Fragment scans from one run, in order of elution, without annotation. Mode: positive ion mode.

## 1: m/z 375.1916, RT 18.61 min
strong (>30%): 357.1805 231.0762 213.0658 187.0502
medium (5-30%): 249.0868 358.1842 185.0711 331.1651
weak (<5%): 232.0799

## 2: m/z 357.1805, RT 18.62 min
strong (>30%): 213.0658 231.0763
medium (5-30%): 273.8179 185.0709
weak (<5%): 232.0795

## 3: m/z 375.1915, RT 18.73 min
strong (>30%): 357.1802 213.0657 231.0761 187.0500 273.8181 249.0866
medium (5-30%): 232.1697 358.1835 232.0795 214.0688 284.0771 188.0535 329.3052 185.0701 199.2083 329.0037 322.1274 252.1229 166.1633
weak (<5%): 289.9154 224.0793 323.1315

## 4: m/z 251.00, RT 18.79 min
strong (>30%): 174.9923 98.9843
weak (<5%): 204.1830

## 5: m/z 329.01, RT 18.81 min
strong (>30%): 252.9970 251.0000
medium (5-30%): 174.9921 176.9890 98.9843 273.8180 252.0033

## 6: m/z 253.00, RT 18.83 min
strong (>30%): 98.9843 176.9892 174.9920
medium (5-30%): 85.1100
weak (<5%): 234.0837 122.9005 88.1118 116.9087 76.0813 203.7976 190.0533 175.9951 218.0394 201.8082 207.9114

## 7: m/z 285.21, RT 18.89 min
strong (>30%): 222.9685 175.1480
medium (5-30%): 186.9920 193.1586 160.9765 124.9999 133.1013
weak (<5%): 151.1482 119.0856 147.1169 273.8179

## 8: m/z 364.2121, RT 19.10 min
strong (>30%): 206.0808 224.0914 346.2007 178.0860 188.0704
medium (5-30%): 105.0335 261.1095
weak (<5%): 273.8179

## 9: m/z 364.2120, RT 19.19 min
strong (>30%): 206.0810 224.0916 346.2010 178.0862 188.0706
medium (5-30%): 105.0336
weak (<5%): 273.8181 242.1748

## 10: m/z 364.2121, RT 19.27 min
strong (>30%): 206.0807 224.0913 346.2004 178.0860 188.0703
medium (5-30%): 105.0335

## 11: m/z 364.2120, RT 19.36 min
strong (>30%): 206.0809 224.0915 178.0861 346.2008 188.0704
medium (5-30%): 105.0335 273.8177

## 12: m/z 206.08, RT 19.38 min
strong (>30%): 178.0860
medium (5-30%): 105.0335 160.0756

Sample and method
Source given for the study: Bacteria
Acquired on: LTQ Orbitrap
Preparation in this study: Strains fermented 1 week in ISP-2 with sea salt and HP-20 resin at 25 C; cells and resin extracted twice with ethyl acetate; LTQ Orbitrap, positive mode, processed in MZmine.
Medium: ISP-2 broth with sea salt
Method: LTQ Orbitrap positive mode
Material: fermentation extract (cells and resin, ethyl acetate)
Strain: isolate KP044
Project: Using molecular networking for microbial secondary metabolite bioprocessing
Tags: Actinomycetes, Bacillus
Repository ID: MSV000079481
